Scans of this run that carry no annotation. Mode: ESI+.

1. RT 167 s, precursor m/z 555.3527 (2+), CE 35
m/z: 131.0697, 133.0854, 173.4595, 175.0961, 177.1114, 199.1248, 221.1378, 229.6518, 243.1506, 283.1750, 353.2162, 538.3273, 546.8418, 547.3394, 696.4318, 828.5107, 872.5497, 916.5644
Height: 7, 100, 48, 6, 40, 20, 34, 7, 8, 7, 8, 7, 8, 15, 7, 7, 8, 8

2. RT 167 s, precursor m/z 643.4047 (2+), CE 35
m/z: 131.0698, 133.0854, 134.0889, 173.4563, 173.4657, 175.0956, 177.1115, 178.1149, 199.1245, 199.6262, 221.1377, 221.6393, 309.1892, 635.3926, 917.5630, 961.5947, 1049.6504, 1093.6688
Height: 8, 100, 10, 24, 11, 7, 49, 8, 15, 8, 23, 11, 8, 8, 10, 10, 9, 9

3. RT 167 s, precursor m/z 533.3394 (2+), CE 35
m/z: 118.3484, 133.0853, 134.0888, 169.5738, 173.4547, 173.4636, 174.1716, 177.1115, 196.6130, 199.1245, 205.0820, 221.1378, 231.2286, 283.1732, 287.9508, 397.2425, 423.3576, 799.3450
Height: 8, 100, 8, 7, 16, 18, 8, 50, 8, 15, 8, 28, 8, 8, 9, 9, 9, 8

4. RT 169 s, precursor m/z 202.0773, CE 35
m/z: 73.0459, 74.0818, 108.1207, 112.9821, 155.9291, 199.0546, 202.0771
Height: 4, 3, 3, 4, 3, 3, 100

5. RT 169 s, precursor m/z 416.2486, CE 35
m/z: 72.0803, 93.9354, 185.0917, 228.0965, 256.1278, 261.0775, 365.1749
Height: 100, 34, 48, 45, 86, 30, 35

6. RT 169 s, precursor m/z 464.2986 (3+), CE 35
m/z: 124.0802, 131.0699, 133.0853, 146.0930, 147.3400, 147.3485, 147.3589, 147.3688, 173.4569, 177.1115, 195.1218, 199.1245, 221.1375, 243.1511, 265.1640, 371.2283, 447.4032, 723.4345
Height: 7, 9, 100, 7, 10, 7, 9, 7, 10, 39, 7, 18, 17, 8, 11, 9, 23, 10

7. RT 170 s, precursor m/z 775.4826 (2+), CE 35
m/z: 131.0698, 133.0853, 147.3526, 147.3623, 147.3719, 173.4599, 177.1114, 199.1243, 221.1374, 353.2161, 408.7565, 575.4790, 766.9686, 767.4692, 775.4845, 1136.6924, 1225.7430, 1313.8002
Height: 14, 100, 11, 10, 9, 13, 46, 9, 25, 8, 9, 8, 9, 14, 22, 10, 9, 9

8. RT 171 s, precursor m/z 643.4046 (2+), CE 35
m/z: 131.0696, 133.0854, 155.0985, 173.4563, 177.1115, 199.1246, 207.6379, 221.1376, 243.1506, 251.6641, 265.1641, 283.1747, 397.2415, 634.8906, 872.5345, 916.5660, 1004.6163, 1048.6323
Height: 9, 100, 7, 7, 45, 16, 7, 27, 11, 6, 6, 7, 8, 9, 6, 8, 6, 7

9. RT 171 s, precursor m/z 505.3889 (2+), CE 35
m/z: 133.0854, 173.4547, 173.4644, 177.1112, 212.2772, 221.1380, 242.6756, 260.4639, 285.7893, 292.3208, 298.3065, 362.2199, 362.7224, 381.0971, 591.3615, 739.9690, 860.6611, 951.7289
Height: 100, 78, 89, 39, 21, 24, 24, 18, 19, 20, 18, 32, 20, 20, 23, 18, 21, 21

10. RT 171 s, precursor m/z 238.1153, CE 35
m/z: 54.7467, 62.3278, 63.6648, 66.2357, 87.6938, 88.4875, 99.5321, 102.5116, 103.1830, 136.6419, 173.4541, 173.4636, 187.0083, 187.5358, 217.8514, 238.1155
Height: 10, 10, 9, 10, 10, 10, 10, 10, 9, 12, 23, 61, 12, 10, 9, 100

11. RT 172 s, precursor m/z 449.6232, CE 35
m/z: 89.0592, 124.9313, 133.0854, 177.1118, 210.9037, 260.7748, 339.0983, 339.1759, 402.0552
Height: 95, 29, 100, 46, 28, 30, 29, 30, 29

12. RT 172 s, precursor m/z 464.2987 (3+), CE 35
m/z: 125.2301, 128.6493, 133.0853, 151.2037, 173.4577, 177.1115, 184.8012, 195.1221, 221.1373, 271.4265, 271.4496, 334.7690, 425.8459, 447.4037, 457.6764, 625.5644, 778.4149, 1115.0685
Height: 9, 9, 68, 12, 100, 43, 12, 12, 16, 12, 14, 15, 13, 64, 12, 18, 15, 15

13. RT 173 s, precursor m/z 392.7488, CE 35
m/z: 89.0595, 103.1295, 120.0800, 121.1580, 136.8254, 153.0682, 190.9736, 224.7544, 346.8503, 384.8685
Height: 84, 71, 80, 83, 75, 81, 82, 76, 99, 100

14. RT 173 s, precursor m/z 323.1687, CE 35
m/z: 70.0648, 89.9830, 98.0598, 100.9131, 104.0400, 126.0545, 208.7740, 241.0578, 273.7015, 323.1681
Height: 10, 4, 5, 4, 4, 5, 5, 4, 4, 100

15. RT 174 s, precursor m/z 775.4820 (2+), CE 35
m/z: 133.0853, 144.6487, 153.0238, 173.4564, 173.4661, 174.0316, 201.9682, 336.4020, 343.7718, 386.5380, 387.9519, 407.8922, 670.4285, 1059.6371, 1138.1086, 1366.6118
Height: 24, 9, 8, 100, 31, 7, 9, 10, 9, 10, 10, 11, 10, 11, 11, 10

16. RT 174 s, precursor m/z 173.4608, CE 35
m/z: 54.9337, 82.8982, 114.0909, 133.8289, 134.8957, 146.1009
Height: 8, 9, 100, 7, 8, 8

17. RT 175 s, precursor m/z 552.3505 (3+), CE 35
m/z: 137.3571, 141.2915, 144.4484, 173.4539, 173.4632, 177.1115, 178.5881, 188.2232, 199.1246, 221.1381, 228.7629, 239.9530, 288.4493, 380.9963, 540.5386, 1008.6430
Height: 13, 14, 13, 35, 100, 63, 14, 15, 28, 47, 16, 17, 21, 18, 17, 20

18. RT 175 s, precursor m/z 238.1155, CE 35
m/z: 93.0125, 97.0435, 110.1343, 127.0146, 224.8822, 238.1156
Height: 8, 12, 9, 8, 10, 100

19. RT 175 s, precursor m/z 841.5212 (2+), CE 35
m/z: 147.3418, 147.3512, 147.3600, 147.3703, 147.3786, 173.4583, 177.1113, 199.2492, 330.6454, 405.4447, 412.2498, 413.3725, 775.9160, 1097.9739, 1121.5477, 1596.2040, 1625.9330, 1626.9382
Height: 29, 44, 48, 32, 28, 53, 37, 35, 28, 30, 30, 27, 28, 33, 29, 29, 46, 100

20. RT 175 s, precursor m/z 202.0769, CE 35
m/z: 93.8944, 103.0861, 107.8453, 134.9813, 184.1070, 202.0772
Height: 4, 5, 4, 4, 4, 100

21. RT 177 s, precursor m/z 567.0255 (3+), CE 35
m/z: 173.4551, 173.4650, 177.1118, 221.1370, 273.9806, 277.3913, 397.2423, 463.1114, 492.3288, 611.7650, 631.7328, 711.2708, 731.4313, 740.4656, 922.5012, 1186.1357, 1425.3207, 1441.1310
Height: 100, 97, 62, 44, 22, 22, 21, 21, 22, 24, 20, 22, 21, 23, 23, 23, 22, 22

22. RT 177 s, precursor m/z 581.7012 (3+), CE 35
m/z: 147.3446, 147.3542, 147.3627, 147.3723, 155.0985, 173.4587, 177.1115, 199.1240, 221.1379, 230.1528, 257.1497, 266.0189, 405.9440, 452.8527, 562.5771, 963.7603, 1109.7908, 1487.1049
Height: 22, 28, 32, 20, 27, 32, 100, 26, 47, 24, 20, 19, 19, 22, 19, 19, 21, 22

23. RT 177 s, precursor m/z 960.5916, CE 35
m/z: 102.0667, 102.9326, 103.8571, 189.2165, 233.9267, 240.1876, 268.9539, 337.2732, 339.2894, 420.8767, 476.5101, 601.5207
Height: 41, 41, 41, 71, 70, 75, 64, 95, 90, 76, 80, 100

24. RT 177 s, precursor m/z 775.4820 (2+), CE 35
m/z: 133.0851, 170.3516, 173.4597, 177.1115, 206.4570, 281.1577, 313.4941, 371.8322, 605.4213, 772.7891, 930.7704, 1090.0891, 1417.5721, 1475.6772
Height: 34, 7, 100, 17, 9, 8, 10, 10, 12, 11, 10, 10, 11, 14

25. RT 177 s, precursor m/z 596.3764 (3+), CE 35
m/z: 173.4583, 175.0965, 177.1114, 199.1242, 221.1373, 224.3827, 229.6517, 243.1502, 243.6517, 244.2907, 251.6643, 284.7879, 309.1900, 613.2946, 784.4933, 837.9477, 1052.7200, 1260.6071
Height: 100, 7, 47, 20, 37, 7, 12, 8, 8, 7, 8, 7, 8, 8, 10, 7, 8, 9

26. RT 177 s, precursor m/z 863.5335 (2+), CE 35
m/z: 147.3462, 147.3553, 147.3639, 147.3730, 171.8493, 173.4563, 173.4641, 177.1113, 215.1197, 219.3242, 221.1384, 221.6390, 271.7338, 454.1131, 650.6006, 1113.3489, 1181.7339, 1616.6008
Height: 47, 56, 59, 37, 32, 49, 53, 100, 32, 43, 43, 38, 32, 35, 33, 34, 36, 37

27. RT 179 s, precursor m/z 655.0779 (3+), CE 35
m/z: 170.0512, 173.4624, 177.1113, 182.6046, 194.9566, 199.1244, 217.7152, 221.1368, 254.0899, 283.1726, 289.2946, 664.3101, 692.3183, 990.4966
Height: 10, 100, 37, 10, 8, 24, 9, 29, 10, 12, 11, 11, 12, 12

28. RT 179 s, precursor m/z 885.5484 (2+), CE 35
m/z: 162.9904, 173.4608, 177.1115, 186.7453, 187.1433, 203.1447, 207.6385, 221.1376, 243.1504, 250.3890, 360.8870, 369.6206, 421.4555, 670.4271, 877.5328, 1049.4373, 1137.9883, 1713.6781
Height: 18, 100, 71, 19, 19, 18, 18, 45, 25, 20, 25, 25, 25, 27, 26, 26, 28, 25

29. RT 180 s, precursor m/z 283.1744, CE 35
m/z: 70.0649, 72.0805, 89.0594, 97.1266, 98.0597, 105.1281, 131.8458
Height: 100, 52, 81, 39, 53, 40, 47

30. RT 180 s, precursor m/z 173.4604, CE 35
m/z: 70.0648, 91.0639, 103.9661, 118.0705
Height: 100, 37, 38, 38

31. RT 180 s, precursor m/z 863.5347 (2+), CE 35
m/z: 141.3391, 152.7629, 167.0941, 173.3187, 173.4565, 173.4661, 177.1113, 211.7075, 295.9966, 345.9108, 361.8253, 436.9474, 519.6182, 997.5107, 1217.3763, 1695.8427
Height: 8, 8, 8, 9, 100, 35, 26, 11, 9, 10, 10, 10, 11, 11, 12, 13

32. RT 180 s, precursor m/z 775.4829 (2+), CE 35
m/z: 133.0853, 143.8378, 173.4569, 173.4666, 177.1115, 189.0029, 218.9967, 248.2338, 270.3201, 483.8015, 510.2542, 535.6664, 664.2596, 705.3911, 1087.4224
Height: 57, 8, 100, 24, 23, 8, 8, 10, 8, 9, 10, 10, 11, 10, 11

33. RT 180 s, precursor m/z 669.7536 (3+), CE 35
m/z: 163.4391, 173.4556, 173.4648, 177.1111, 183.4323, 190.3502, 220.8790, 221.1376, 278.6305, 356.1190, 460.5355, 519.2349, 748.1742, 816.5698, 872.1774, 1017.7529, 1197.1788, 1909.4456
Height: 24, 100, 63, 68, 25, 26, 27, 49, 28, 28, 33, 35, 31, 32, 35, 33, 35, 36

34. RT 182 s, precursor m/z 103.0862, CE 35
m/z: 86.0596
Height: 100

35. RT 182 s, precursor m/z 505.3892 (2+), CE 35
m/z: 133.0853, 173.4560, 173.4654, 177.1115, 196.9854, 221.1381, 264.1309, 297.6962, 327.7503, 362.2216, 378.0071, 394.6687, 481.3863, 486.9789, 489.2912, 496.8739, 597.0580, 881.4419
Height: 100, 84, 38, 45, 21, 18, 60, 20, 20, 32, 17, 18, 18, 17, 47, 21, 18, 21

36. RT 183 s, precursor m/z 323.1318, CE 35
m/z: 62.0343, 209.0727, 323.1317
Height: 6, 6, 100

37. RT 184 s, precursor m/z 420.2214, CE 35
m/z: 85.1007, 100.0892, 107.0830, 151.0957, 165.9831, 200.2562, 223.7712, 226.9664, 375.1982, 402.2114, 420.2207
Height: 3, 3, 3, 4, 4, 3, 3, 3, 4, 4, 100

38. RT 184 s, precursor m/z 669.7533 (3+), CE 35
m/z: 158.5209, 173.4555, 173.4645, 184.7722, 189.1118, 221.1377, 283.1746, 292.2672, 292.7906, 344.4782, 394.5023, 575.3020, 752.8010, 1163.9280
Height: 34, 100, 94, 36, 38, 85, 57, 41, 42, 41, 42, 45, 45, 51

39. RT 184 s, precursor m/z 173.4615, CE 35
m/z: 52.7775, 52.8799, 53.2266, 70.5179, 78.9710, 78.9736, 88.8248, 90.5426, 94.7296, 105.9440, 114.2255, 132.5695, 173.4607
Height: 7, 6, 7, 7, 8, 6, 6, 7, 6, 8, 7, 7, 100

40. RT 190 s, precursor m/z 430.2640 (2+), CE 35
m/z: 103.0385, 147.3454, 147.3550, 147.3651, 147.3748, 173.4618, 188.2865, 210.0972, 218.3472, 222.1373, 255.1587, 336.5987, 392.7723, 527.3970, 535.2955, 557.6591, 560.0790, 844.9182
Height: 89, 41, 61, 75, 40, 100, 34, 39, 40, 36, 36, 41, 39, 44, 40, 35, 39, 43

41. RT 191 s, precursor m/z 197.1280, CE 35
m/z: 66.0408, 84.0441, 120.9035, 121.1206, 197.1303
Height: 63, 100, 78, 72, 83

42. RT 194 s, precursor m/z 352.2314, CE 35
m/z: 63.9209, 85.0269, 195.1045, 208.0246, 229.0316, 245.3038, 249.1931, 292.1987, 340.4101, 352.2313
Height: 4, 4, 5, 4, 4, 4, 32, 77, 4, 100

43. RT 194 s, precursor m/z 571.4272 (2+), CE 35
m/z: 127.5545, 133.0853, 143.4030, 170.7374, 172.4247, 173.4535, 173.4626, 177.1114, 191.8770, 267.5154, 295.8493, 311.3163, 322.9293, 428.7646, 438.5217, 701.5728, 747.3796, 1037.4893
Height: 9, 72, 9, 10, 9, 24, 100, 29, 12, 11, 12, 12, 13, 14, 14, 12, 15, 15

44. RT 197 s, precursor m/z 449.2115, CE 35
m/z: 236.0996
Height: 100

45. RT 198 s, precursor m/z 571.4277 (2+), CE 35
m/z: 133.0853, 159.5440, 173.1987, 173.4614, 177.1114, 201.6856, 211.6585, 221.1373, 225.8049, 234.7599, 266.6859, 297.3148, 298.1820, 357.0234, 478.1364, 564.4557, 810.8253, 1017.1450
Height: 91, 15, 12, 100, 44, 13, 14, 28, 12, 13, 15, 16, 14, 16, 15, 16, 16, 16

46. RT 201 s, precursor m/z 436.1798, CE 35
m/z: 89.0595, 133.0851, 138.8617, 158.1411, 225.2182, 269.1839, 274.1344, 419.3707, 430.7296, 436.1795
Height: 8, 9, 8, 7, 9, 9, 8, 10, 9, 100

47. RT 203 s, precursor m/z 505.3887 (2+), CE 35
m/z: 116.1345, 127.8815, 133.0853, 137.7821, 147.3384, 147.3470, 147.3558, 147.3655, 147.3743, 147.4498, 173.4613, 177.1115, 221.1375, 362.2210, 503.3010, 547.3298, 589.0956, 781.3771
Height: 12, 13, 100, 13, 20, 24, 35, 36, 16, 14, 32, 70, 34, 43, 20, 25, 19, 22

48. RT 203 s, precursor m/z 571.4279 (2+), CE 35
m/z: 133.0854, 147.3479, 147.3578, 147.3667, 173.4631, 177.1113, 207.9296, 221.1378, 221.6390, 284.4071, 294.5174, 307.6337, 307.9506, 341.3486, 368.3601, 784.4931, 925.8796, 930.8505
Height: 100, 31, 32, 25, 16, 55, 16, 33, 20, 16, 19, 17, 18, 16, 16, 20, 16, 19

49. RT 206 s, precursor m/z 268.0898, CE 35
m/z: 76.9204, 81.9977, 93.0668, 151.9320, 268.0893
Height: 18, 19, 22, 20, 100

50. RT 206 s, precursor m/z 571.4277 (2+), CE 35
m/z: 133.0854, 173.4537, 173.4628, 177.1115, 178.1154, 221.1372, 243.1506, 336.1576, 404.6776, 486.9042, 563.4131, 712.4208, 740.4601, 763.0960, 811.8943, 823.9966, 834.8348, 962.0078
Height: 70, 28, 100, 29, 12, 20, 14, 11, 12, 13, 18, 12, 14, 13, 14, 13, 14, 14

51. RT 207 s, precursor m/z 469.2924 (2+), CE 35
m/z: 98.9838, 105.0692, 105.1198, 119.6175, 131.0571, 133.0853, 135.9226, 148.4755, 149.7318, 151.7777, 155.0098, 155.3909, 156.5781, 157.8364, 164.7195, 173.0205, 173.4598, 229.0464
Height: 40, 16, 13, 13, 17, 29, 15, 15, 14, 15, 100, 16, 16, 16, 15, 30, 42, 64

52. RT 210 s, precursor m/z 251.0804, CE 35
m/z: 59.0489, 92.9792, 98.9838, 118.0768, 251.0804
Height: 75, 13, 74, 13, 100

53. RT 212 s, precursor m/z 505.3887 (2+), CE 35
m/z: 133.0853, 147.3539, 147.3633, 147.3824, 173.4561, 173.4633, 177.1116, 205.6018, 221.1375, 230.5053, 272.0662, 313.9646, 362.7249, 559.3962, 591.3574, 618.3768, 679.4142, 784.5156
Height: 100, 35, 42, 21, 25, 36, 73, 21, 52, 21, 23, 23, 21, 22, 32, 22, 23, 23

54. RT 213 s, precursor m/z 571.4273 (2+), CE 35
m/z: 133.0853, 146.0924, 152.9984, 162.6211, 164.2616, 166.3555, 173.4541, 173.4631, 177.1112, 212.6254, 220.1144, 229.6390, 239.3707, 243.1502, 270.3656, 409.2446, 429.2609, 1119.0735
Height: 100, 18, 16, 15, 18, 16, 36, 75, 42, 19, 18, 23, 20, 21, 20, 32, 20, 24

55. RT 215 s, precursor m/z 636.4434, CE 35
m/z: 87.0437, 89.0593, 133.0856, 348.6517, 438.8416, 439.2104, 573.7809
Height: 67, 100, 39, 28, 26, 30, 32

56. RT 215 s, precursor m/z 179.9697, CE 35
m/z: 59.0064, 116.8446, 152.9521, 160.1385, 178.0589
Height: 100, 74, 95, 87, 79

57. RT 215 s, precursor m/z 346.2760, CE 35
m/z: 75.0256, 93.0361, 108.1299, 117.0724, 187.8453, 239.2536, 248.7308, 303.7061, 304.2292, 308.1265
Height: 55, 100, 17, 48, 21, 18, 20, 25, 67, 22

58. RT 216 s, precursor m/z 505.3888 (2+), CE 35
m/z: 133.0851, 173.4531, 173.4626, 177.1115, 177.8156, 199.1950, 240.1620, 274.2371, 289.2328, 340.0258, 345.1933, 362.2210, 390.2030, 517.2230, 541.2551, 709.4602, 778.0087, 892.8536
Height: 66, 22, 100, 56, 12, 15, 12, 13, 12, 14, 12, 29, 14, 13, 14, 15, 14, 15

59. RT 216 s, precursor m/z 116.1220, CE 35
m/z: 58.0648, 59.0727
Height: 100, 70

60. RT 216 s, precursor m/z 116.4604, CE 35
m/z: 58.0648, 59.0726
Height: 100, 53

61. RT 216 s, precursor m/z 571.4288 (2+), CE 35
m/z: 117.0904, 123.4136, 133.0853, 141.0499, 144.3448, 154.9804, 163.6542, 173.4604, 177.1116, 182.8499, 199.1248, 201.4641, 221.6391, 227.4626, 277.1076, 391.5253, 471.4466, 949.7130
Height: 20, 12, 100, 12, 13, 13, 15, 33, 43, 14, 23, 16, 20, 17, 18, 16, 18, 27

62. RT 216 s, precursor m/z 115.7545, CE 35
m/z: 58.0648, 59.0726
Height: 100, 35

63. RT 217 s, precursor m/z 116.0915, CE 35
m/z: 58.0648, 59.0727, 84.0804
Height: 100, 53, 5

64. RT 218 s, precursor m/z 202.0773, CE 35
m/z: 59.0046, 119.8448, 131.9281, 137.9945, 144.0437, 202.0771
Height: 3, 4, 4, 3, 3, 100

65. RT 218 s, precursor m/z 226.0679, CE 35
m/z: 60.1457, 61.2337, 64.8142, 70.6094, 78.4072, 79.3596, 79.8549, 88.5891, 98.5790, 102.6243, 142.2513, 151.7352, 170.2253, 171.6225, 173.4593, 182.3564, 226.0678
Height: 8, 9, 10, 9, 9, 8, 9, 9, 8, 9, 9, 9, 9, 9, 100, 10, 56

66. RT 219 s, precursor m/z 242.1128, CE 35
m/z: 111.0911, 139.0862, 167.0808, 197.0914
Height: 83, 100, 23, 19

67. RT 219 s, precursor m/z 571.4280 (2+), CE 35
m/z: 133.0854, 134.0893, 173.4609, 177.1115, 185.8712, 219.8802, 221.6396, 244.3256, 284.5638, 298.2176, 388.0760, 453.2293, 496.4794, 653.4118, 697.4285, 724.4360, 1047.6610, 1117.5265
Height: 100, 15, 76, 62, 14, 14, 18, 19, 15, 14, 16, 16, 16, 25, 17, 25, 19, 18

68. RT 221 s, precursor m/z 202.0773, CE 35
m/z: 62.0062, 66.8974, 102.0905, 202.0770
Height: 3, 3, 3, 100

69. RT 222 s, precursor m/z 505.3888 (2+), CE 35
m/z: 133.0854, 155.0984, 162.2059, 173.4627, 177.1112, 186.3698, 207.1971, 212.6329, 221.1384, 253.5909, 272.0853, 283.1752, 362.2216, 367.8981, 492.0206, 703.1019, 819.6718, 994.5154
Height: 100, 20, 12, 43, 33, 13, 15, 12, 19, 13, 12, 14, 19, 13, 13, 14, 12, 17

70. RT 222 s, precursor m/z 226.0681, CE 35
m/z: 70.0649, 104.0010, 156.8055, 165.9725, 226.0679
Height: 33, 34, 35, 30, 100

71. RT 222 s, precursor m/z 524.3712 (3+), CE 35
m/z: 133.0851, 166.7465, 173.4547, 173.4644, 177.1114, 184.0725, 243.9579, 287.8470, 302.7732, 334.8523, 390.9023, 506.3608, 507.4234, 524.3697, 557.6897, 789.9673, 1389.2617, 1558.4773
Height: 9, 4, 17, 18, 6, 100, 5, 5, 5, 5, 5, 5, 21, 33, 6, 5, 6, 5

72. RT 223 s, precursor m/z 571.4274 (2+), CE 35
m/z: 121.8050, 124.8631, 127.7486, 128.9249, 133.0853, 172.5094, 173.4608, 177.1116, 221.1376, 221.6393, 243.6539, 254.9253, 301.5909, 331.6703, 460.7520, 563.4203, 770.1468, 1044.9371
Height: 7, 8, 8, 9, 62, 9, 100, 31, 12, 11, 9, 10, 11, 11, 12, 13, 14, 12

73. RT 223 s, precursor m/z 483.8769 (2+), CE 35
m/z: 133.0856, 161.7027, 173.4566, 173.4652, 177.1115, 196.6920, 244.2329, 270.2272, 283.1732, 329.9130, 352.5417, 391.3869, 398.9050, 417.9037, 528.1933, 600.7325, 645.8257, 749.6061
Height: 76, 33, 100, 68, 42, 37, 36, 42, 38, 32, 39, 37, 36, 43, 32, 38, 38, 40

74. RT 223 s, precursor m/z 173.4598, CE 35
m/z: 51.3718, 59.5850, 63.8338, 74.5344, 88.0427, 88.9145, 109.9012, 144.7197, 151.2530, 173.4605
Height: 53, 50, 43, 41, 49, 47, 46, 50, 46, 100

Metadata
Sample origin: Homo sapiens
Acquired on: Obitrap ID-X Tribrid
Time: 2-10 days (fresh, pre-placement)
Material: tibial bone
Method: HILIC, positive ESI, metabolomics
Clinical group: deceased body donor
Decomposition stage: Fresh
Dataset: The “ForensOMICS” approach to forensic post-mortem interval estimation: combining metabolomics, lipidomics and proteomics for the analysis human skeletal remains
